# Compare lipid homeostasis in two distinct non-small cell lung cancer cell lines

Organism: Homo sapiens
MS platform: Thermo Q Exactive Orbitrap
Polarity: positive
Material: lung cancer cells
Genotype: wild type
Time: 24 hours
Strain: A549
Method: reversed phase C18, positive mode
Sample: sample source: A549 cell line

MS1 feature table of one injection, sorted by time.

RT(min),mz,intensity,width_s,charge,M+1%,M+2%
10.55,576.360,2.3e5,48,-,-,-
10.56,850.251,1.4e6,6,1,80,66
10.58,852.558,4.6e5,5,1,40,-
10.59,687.542,6.2e5,8,1,46,-
10.59,956.522,2.4e5,7,1,81,-
10.59,845.529,2.4e5,12,-,-,-
10.61,652.528,1.6e6,5,1,47,23
10.61,734.496,3.7e5,18,1,53,-
10.61,649.517,3.2e5,6,1,59,48
10.61,371.294,3.0e5,8,-,-,-
10.61,929.583,2.3e5,5,1,74,-
10.61,987.470,2.3e5,10,1,52,71
10.62,932.522,2.9e6,7,1,56,-
10.62,738.548,2.1e6,5,1,40,-
10.62,623.312,1.9e6,5,1,29,-
10.62,717.551,1.5e6,6,1,40,10
10.62,929.512,1.1e6,7,1,50,46
10.62,716.566,9.7e5,5,-,-,-
10.62,638.562,9.3e5,7,-,-,-
10.62,554.513,7.3e5,5,1,35,-
10.62,634.548,6.8e5,6,-,-,-
10.62,990.481,5.9e5,8,1,54,53
10.62,628.267,5.2e5,5,1,32,-
10.62,918.565,4.6e5,6,1,59,96
10.62,433.330,4.1e5,20,-,-,-
10.62,696.672,2.6e5,5,-,-,-
10.62,715.582,2.2e5,6,-,-,-
10.64,905.584,2.2e6,6,1,48,22
10.64,885.549,1.9e6,7,1,70,46
10.64,488.394,1.4e6,6,1,31,-
10.64,636.555,8.1e5,7,1,66,-
10.64,342.299,7.6e5,8,1,19,-
10.64,327.252,6.6e5,6,1,20,-
10.64,493.349,4.5e5,6,1,39,-
10.64,642.575,4.1e5,7,1,38,-
10.64,922.580,3.6e5,6,-,-,-
10.64,916.559,3.5e5,6,1,86,-
10.64,926.509,3.3e5,6,1,59,-
10.64,898.591,2.7e5,6,1,59,-
10.64,641.571,2.6e5,6,-,-,-
10.64,261.087,2.4e5,52,-,-,-
10.65,679.574,3.3e6,6,1,47,11
10.65,639.583,1.8e6,6,1,36,-
10.65,716.640,1.6e6,6,1,51,12
10.65,339.289,1.1e6,9,1,26,10
10.65,902.573,6.9e5,8,1,64,43
10.65,668.521,4.2e5,8,1,42,25
10.65,608.464,3.2e5,6,-,-,-
10.65,715.646,2.3e5,5,-,-,-
10.66,764.544,1.4e6,5,1,42,19
10.66,767.553,7.1e5,5,1,47,38
10.66,413.362,6.4e5,14,1,29,-
10.66,786.525,3.9e5,5,-,-,-
10.66,647.421,3.0e5,6,-,-,-
10.66,779.590,3.0e5,7,1,55,-
10.66,777.582,2.6e5,7,-,-,-
10.66,455.312,2.6e5,17,-,-,-
10.66,589.374,2.5e5,67,-,-,-
10.66,381.079,2.3e5,234,-,-,-
10.68,570.546,2.2e6,6,1,41,8
10.68,907.690,3.1e5,5,1,70,-
10.68,776.582,3.1e5,6,-,-,-
10.68,750.564,3.0e5,5,1,60,-
10.68,601.881,2.9e5,5,-,-,-
10.68,774.573,2.8e5,6,1,73,-
10.68,425.338,2.4e5,6,-,-,-
10.69,801.550,7.4e5,5,1,54,24
10.69,435.344,5.0e5,17,1,28,-
10.69,1198.786,2.9e5,5,-,-,-
10.69,1220.768,2.5e5,6,1,61,-
10.69,872.656,2.3e5,8,1,63,-
10.71,497.381,2.7e6,99,-,-,-
10.71,592.528,7.2e5,9,1,42,21
10.71,686.181,3.6e5,7,1,52,43
10.71,367.335,3.1e5,16,-,-,-
10.71,439.354,2.8e5,10,-,-,-
10.74,683.570,3.0e6,6,1,50,84
10.74,681.562,2.5e6,6,1,50,-
10.74,687.583,1.7e6,6,1,34,46
10.74,679.554,1.3e6,5,1,52,-
10.74,705.552,8.9e5,7,1,52,79
10.74,703.544,7.8e5,6,1,52,-
10.74,755.484,6.9e5,6,1,49,43
10.74,701.538,5.7e5,6,1,46,-
10.74,779.527,4.7e5,7,-,-,-
10.74,691.595,4.4e5,6,1,45,87
10.74,709.565,4.4e5,6,1,35,55
10.74,634.480,2.5e5,7,1,54,-
10.74,695.609,2.5e5,4,-,-,-
10.77,498.383,9.4e5,98,-,-,-
10.77,640.567,3.5e5,5,-,-,-
10.77,477.390,3.0e5,7,-,-,-
10.78,340.357,2.4e6,5,1,23,-
10.78,613.518,1.6e6,7,1,43,19
10.78,898.540,1.0e6,6,1,47,28
10.78,895.529,6.2e5,6,1,51,32
10.78,760.512,5.5e5,31,-,-,-
10.78,876.558,5.3e5,6,-,-,-
10.78,362.339,4.9e5,5,-,-,-
10.78,920.522,3.5e5,4,-,-,-
10.78,873.546,3.4e5,5,1,77,45
10.80,616.528,2.1e6,6,1,44,25
10.80,439.377,3.5e5,10,-,-,-
10.81,573.520,2.4e5,8,-,-,-
10.81,800.587,2.4e5,5,-,-,-
10.82,700.488,2.9e6,6,1,38,-
10.82,697.569,2.4e6,6,1,58,80
10.82,854.646,1.7e6,6,-,-,-
10.82,876.627,1.6e6,6,-,-,-
10.82,709.517,1.3e6,6,-,-,-
10.82,711.524,1.3e6,6,1,70,84
10.82,703.497,1.3e6,6,1,62,-
10.82,708.513,1.2e6,6,-,-,-
10.82,710.520,1.1e6,6,-,-,-
10.82,706.507,1.1e6,6,-,-,-
10.82,701.583,1.0e6,4,1,47,48
10.82,531.547,1.0e6,6,1,33,-
10.82,935.592,1.0e6,6,1,54,42
10.82,707.510,9.4e5,6,-,-,-
10.82,715.537,8.7e5,6,1,52,78
10.82,893.612,6.7e5,4,1,41,-
10.82,705.512,6.7e5,8,-,-,-
10.82,719.552,5.4e5,5,1,53,91
10.82,836.635,4.2e5,4,-,-,-
10.82,271.312,3.9e5,4,-,-,-
10.82,585.523,3.7e5,5,-,-,-
10.82,914.701,3.6e5,3,-,-,-
10.82,962.611,3.0e5,6,-,-,-
10.82,512.530,2.5e5,4,-,-,-
10.84,752.522,4.7e5,7,-,-,-
10.84,982.512,3.0e5,5,2,125,-
10.85,601.518,2.9e6,6,1,47,-
10.85,604.528,2.0e6,7,1,46,46
10.85,657.234,1.9e6,8,1,31,-
10.85,663.639,1.1e6,10,1,45,-
10.85,705.591,1.0e6,5,1,42,26
10.85,603.525,9.0e5,5,-,-,-
10.85,612.556,6.2e5,6,-,-,-
10.85,479.481,6.2e5,6,1,51,-
10.85,616.568,5.3e5,5,-,-,-
10.85,840.558,5.2e5,6,1,45,-
10.85,610.548,4.9e5,5,-,-,-
10.85,1263.828,4.3e5,7,1,76,-
10.85,680.311,3.9e5,8,-,-,-
10.85,861.541,3.8e5,8,-,-,-
10.85,608.542,3.7e5,4,-,-,-
10.85,609.545,3.5e5,4,-,-,-
10.85,611.552,3.5e5,3,-,-,-
10.85,837.544,3.2e5,6,-,-,-
10.85,663.254,3.2e5,4,-,-,-
10.85,867.559,3.2e5,3,-,-,-
10.85,850.592,3.1e5,6,-,-,-
10.85,672.283,2.9e5,7,-,-,-
10.85,674.291,2.8e5,8,-,-,-
10.85,905.511,2.7e5,4,-,-,-
10.85,1285.812,2.7e5,6,1,86,-
10.85,618.574,2.6e5,3,-,-,-
10.85,682.318,2.3e5,4,-,-,-
10.87,862.540,2.0e6,7,1,43,34
10.87,366.372,1.7e6,6,1,30,-
10.87,883.530,1.0e6,6,1,74,-
10.87,870.567,7.8e5,6,1,78,109
10.87,859.529,7.4e5,7,1,53,-
10.87,665.597,7.2e5,9,1,50,-
10.87,639.534,5.4e5,5,-,-,-
10.87,868.561,5.2e5,5,-,-,-
10.87,869.563,5.1e5,6,-,-,-
10.87,742.656,5.1e5,10,1,51,-
10.87,388.354,4.9e5,5,-,-,-
10.87,613.558,4.6e5,6,-,-,-
10.87,669.274,3.0e5,5,-,-,-
10.87,761.515,3.0e5,21,-,-,-
10.87,671.281,2.8e5,10,-,-,-
10.87,658.525,2.8e5,5,-,-,-
10.87,403.193,2.2e5,122,-,-,-
10.88,788.587,1.5e6,5,1,49,-
10.88,642.543,1.5e6,6,1,36,-
10.88,793.542,8.7e5,7,1,60,-
10.88,874.580,7.5e5,8,1,54,47
10.88,575.358,5.3e5,63,-,-,-
10.88,924.554,5.1e5,6,1,39,-
10.88,896.564,4.2e5,7,-,-,-
10.88,340.004,3.8e5,3,-,-,-
10.88,894.557,3.5e5,4,-,-,-
10.88,848.583,2.6e5,4,-,-,-
10.88,983.515,2.4e5,7,-,-,-
10.90,700.229,2.0e6,6,1,35,-
10.90,596.244,7.9e5,5,3,127,-
10.90,644.550,6.1e5,6,1,36,-
10.90,611.538,5.3e5,5,-,-,-
10.90,640.535,4.7e5,8,1,59,-
10.90,829.715,3.8e5,17,-,-,-
10.90,239.236,3.6e5,4,-,-,-
10.90,614.549,3.3e5,3,-,-,-
10.90,796.583,2.8e5,6,-,-,-
10.90,893.551,2.7e5,4,-,-,-
10.91,713.598,3.4e6,6,1,38,40
10.91,705.569,2.0e6,6,1,62,-
10.91,731.567,1.5e6,6,1,49,100
10.91,729.560,1.1e6,6,1,63,-
10.91,735.579,1.0e6,6,1,45,37
10.91,805.542,1.0e6,6,1,73,-
10.91,781.499,8.0e5,4,1,71,48
10.91,727.554,7.0e5,6,1,70,-
10.91,598.589,5.6e5,9,1,43,-
10.91,717.611,5.6e5,7,-,-,-
10.91,739.512,5.1e5,5,1,51,-
10.91,568.469,5.0e5,8,1,52,-
10.91,808.509,4.6e5,20,-,-,-
10.91,903.740,4.2e5,35,1,60,-
10.91,602.602,3.8e5,10,1,56,-
10.91,641.478,2.2e5,55,-,-,-
10.92,577.518,3.3e6,11,1,48,-
10.92,587.552,2.8e6,9,-,-,-
10.92,584.541,2.0e6,8,-,-,-
10.92,594.575,2.0e6,9,1,39,-
10.92,585.544,1.7e6,9,-,-,-
10.92,787.566,1.3e6,5,-,-,-
10.92,785.560,1.1e6,5,1,73,-
10.92,579.525,1.0e6,9,-,-,-
10.92,774.525,8.5e5,6,1,51,70
10.92,784.555,7.8e5,7,-,-,-
10.92,799.516,6.1e5,5,-,-,-
10.92,600.595,4.8e5,9,1,51,-
10.92,772.578,3.9e5,4,-,-,-
10.92,771.514,3.8e5,3,-,-,-
10.92,604.608,3.5e5,8,-,-,-
10.92,679.447,2.9e5,3,-,-,-
10.92,763.576,2.9e5,4,-,-,-
10.92,695.443,2.9e5,5,-,-,-
10.92,796.505,2.7e5,3,-,-,-
10.92,815.709,2.5e5,43,1,71,-
10.94,777.534,2.3e6,6,-,-,-
10.94,783.552,9.0e5,16,-,-,-
10.94,789.575,8.4e5,6,1,44,-
10.94,809.560,4.1e5,11,-,-,-
10.94,597.585,3.5e5,7,-,-,-
10.94,690.446,2.7e5,3,-,-,-
10.95,604.537,2.2e6,10,-,-,-
10.95,866.573,2.0e6,8,1,59,45
10.95,885.545,1.4e6,6,-,-,-
10.95,668.464,1.1e6,5,1,43,-
10.95,883.600,8.0e5,5,1,54,-
10.95,671.606,5.7e5,5,1,47,-
10.95,755.554,4.9e5,6,1,58,-
10.95,414.430,4.6e5,20,-,-,-
10.95,671.473,4.6e5,6,-,-,-
10.95,342.298,3.6e5,5,-,-,-
10.95,753.519,3.3e5,13,-,-,-
10.95,656.509,3.0e5,4,-,-,-
10.95,843.683,2.8e5,20,-,-,-
10.95,573.491,2.8e5,272,-,-,-
10.97,819.558,2.3e6,6,1,55,17
10.97,605.540,2.1e6,9,-,-,-
10.97,737.540,1.6e6,9,1,58,87
10.97,469.364,1.5e6,4,1,32,-
10.97,736.536,1.2e6,9,-,-,-
10.97,733.526,1.1e6,7,-,-,-
10.97,620.590,9.0e5,10,1,38,-
10.97,613.567,8.4e5,10,-,-,-
10.97,619.587,6.3e5,9,-,-,-
10.97,936.626,4.5e5,8,1,60,-
10.97,800.519,3.6e5,6,-,-,-
10.97,803.528,2.6e5,4,-,-,-
10.97,750.504,2.4e5,8,-,-,-
10.98,726.503,2.8e6,13,1,48,-
10.98,729.514,2.7e6,10,1,51,-
10.98,699.540,1.6e6,4,-,-,-
10.98,735.532,1.5e6,9,-,-,-
10.98,734.529,1.2e6,9,-,-,-
10.98,741.554,7.6e5,9,-,-,-
10.98,637.306,4.5e5,3,-,-,-
10.98,744.563,3.7e5,9,-,-,-
10.98,958.536,3.2e5,9,-,-,-
10.98,748.511,3.0e5,16,-,-,-
10.98,835.524,2.6e5,12,-,-,-
11.00,936.553,2.8e6,6,1,57,-
11.00,933.541,1.8e6,7,-,-,-
11.00,664.577,1.5e6,5,1,51,78
11.00,668.594,7.2e5,11,-,-,-
11.00,944.575,7.0e5,5,1,58,95
11.00,948.594,5.2e5,4,-,-,-
11.00,941.568,4.8e5,8,-,-,-
11.00,743.563,4.0e5,9,-,-,-
11.00,849.772,2.7e5,9,-,-,-
11.01,934.538,2.2e6,10,1,61,-
11.01,614.570,1.6e6,9,1,63,105
11.01,471.404,1.5e6,43,-,-,-
11.01,618.584,1.4e6,10,-,-,-
11.01,662.570,1.4e6,5,-,-,-
11.01,932.531,1.3e6,11,-,-,-
11.01,660.564,1.1e6,5,-,-,-
11.01,612.564,1.1e6,9,-,-,-
11.01,663.574,1.0e6,5,-,-,-
11.01,685.586,1.0e6,5,-,-,-
11.01,661.568,9.8e5,4,-,-,-
11.01,687.591,9.0e5,5,1,69,-
11.01,683.577,8.9e5,5,1,59,-
11.01,931.598,8.8e5,5,1,54,-
11.01,622.598,6.1e5,9,-,-,-
11.01,681.570,5.5e5,5,-,-,-
11.01,942.568,5.4e5,8,1,83,-
11.01,788.525,3.6e5,5,-,-,-
11.01,544.456,3.0e5,131,-,-,-
11.01,448.349,2.6e5,14,-,-,-
11.02,646.596,3.4e6,6,1,34,23
11.02,918.575,3.3e6,7,-,-,-
11.02,925.268,1.4e6,5,3,152,-
11.02,341.304,1.4e6,9,1,24,-
11.02,926.266,1.3e6,5,3,162,-
11.02,732.529,1.1e6,10,-,-,-
11.02,925.517,1.1e6,7,1,65,43
11.02,344.314,8.4e5,6,-,-,-
11.02,927.267,7.9e5,4,3,119,-
11.02,1777.128,6.7e5,4,1,100,-
11.02,299.078,6.7e5,256,-,-,-
11.02,861.772,5.8e5,11,-,-,-
11.02,269.226,5.7e5,6,-,-,-
11.02,691.604,5.0e5,4,-,-,-
11.02,1812.151,4.9e5,3,-,-,-
11.02,869.551,3.3e5,5,-,-,-
11.02,810.563,2.6e5,9,-,-,-
11.02,549.381,2.2e5,40,-,-,-
11.04,919.579,3.4e6,8,-,-,-
11.04,727.598,2.4e6,7,1,41,80
11.04,728.521,1.9e6,14,-,-,-
11.04,924.267,1.5e6,6,3,260,-
11.04,427.377,1.4e6,5,1,32,-
11.04,898.785,1.3e6,20,1,65,-
11.04,583.323,1.2e6,5,-,-,-
11.04,928.527,1.0e6,7,1,65,45
11.04,1799.108,9.9e5,4,1,103,94
11.04,586.332,8.3e5,6,1,48,-
11.04,606.302,7.6e5,5,-,-,-
11.04,603.291,7.3e5,5,-,-,-
11.04,928.612,7.2e5,8,-,-,-
11.04,1780.135,6.0e5,4,-,-,-
11.04,1796.097,4.8e5,4,1,86,-
11.04,449.359,4.7e5,7,-,-,-
11.04,662.474,3.5e5,6,-,-,-
11.04,1775.123,3.4e5,3,-,-,-
11.04,850.783,2.8e5,33,-,-,-
11.05,693.572,2.6e6,3,1,43,-
11.05,915.626,2.0e6,6,1,71,101
11.05,492.425,1.9e6,99,-,-,-
11.05,914.622,1.6e6,4,-,-,-
11.05,919.639,1.4e6,6,1,50,53
11.05,913.618,1.4e6,4,-,-,-
11.05,780.540,8.5e5,18,-,-,-
11.05,999.869,6.0e5,5,1,96,-
11.05,731.613,5.9e5,8,-,-,-
11.05,679.448,5.6e5,5,-,-,-
11.05,672.540,5.2e5,10,-,-,-
11.05,873.770,3.8e5,5,-,-,-
11.05,364.282,3.7e5,4,-,-,-
11.05,1814.156,3.6e5,3,-,-,-
11.05,798.559,3.5e5,14,-,-,-
11.07,775.570,1.3e6,19,-,-,-
11.07,398.341,9.2e5,12,-,-,-
11.07,433.297,6.1e5,23,-,-,-
11.07,755.538,5.0e5,4,-,-,-
11.07,676.527,4.5e5,6,-,-,-
11.07,783.597,3.7e5,13,-,-,-
11.08,531.546,2.7e6,5,1,41,-
11.08,931.527,2.1e6,9,-,-,-
11.08,667.561,9.8e5,7,-,-,-
11.08,271.312,6.1e5,4,-,-,-
11.08,357.318,6.0e5,128,-,-,-
11.08,594.485,5.7e5,4,-,-,-
11.08,852.553,4.1e5,5,-,-,-
11.08,796.547,4.0e5,10,-,-,-
11.08,602.488,3.3e5,20,-,-,-
11.10,752.647,2.9e6,5,1,52,-
11.10,674.583,2.8e6,5,-,-,-
11.10,692.593,2.7e6,5,-,-,-
11.10,615.534,2.1e6,5,1,43,-
11.10,773.564,1.4e6,15,-,-,-
11.10,774.567,1.2e6,15,-,-,-
11.10,618.544,1.2e6,6,1,53,-
11.10,1408.173,1.1e6,4,1,76,-
11.10,512.530,7.3e5,4,-,-,-
11.10,617.540,7.1e5,5,-,-,-
11.10,791.583,7.1e5,5,1,45,-
11.10,495.526,6.1e5,5,-,-,-
11.10,790.578,5.6e5,6,-,-,-
11.10,646.566,5.5e5,15,-,-,-
11.10,795.546,4.8e5,8,-,-,-
11.10,787.610,3.7e5,14,-,-,-
11.10,360.362,3.0e5,68,-,-,-
11.10,910.427,2.8e5,9,-,-,-
11.11,781.546,2.5e6,11,1,44,-
11.11,714.578,1.8e6,3,-,-,-
11.11,594.544,1.2e6,9,1,41,-
11.11,777.576,1.2e6,15,1,47,59
11.11,787.565,9.6e5,8,1,30,-
11.11,620.551,8.8e5,5,-,-,-
11.11,785.556,6.4e5,9,-,-,-
11.11,933.614,5.5e5,7,1,56,58
11.11,897.545,4.3e5,3,-,-,-
11.11,591.533,4.1e5,15,-,-,-
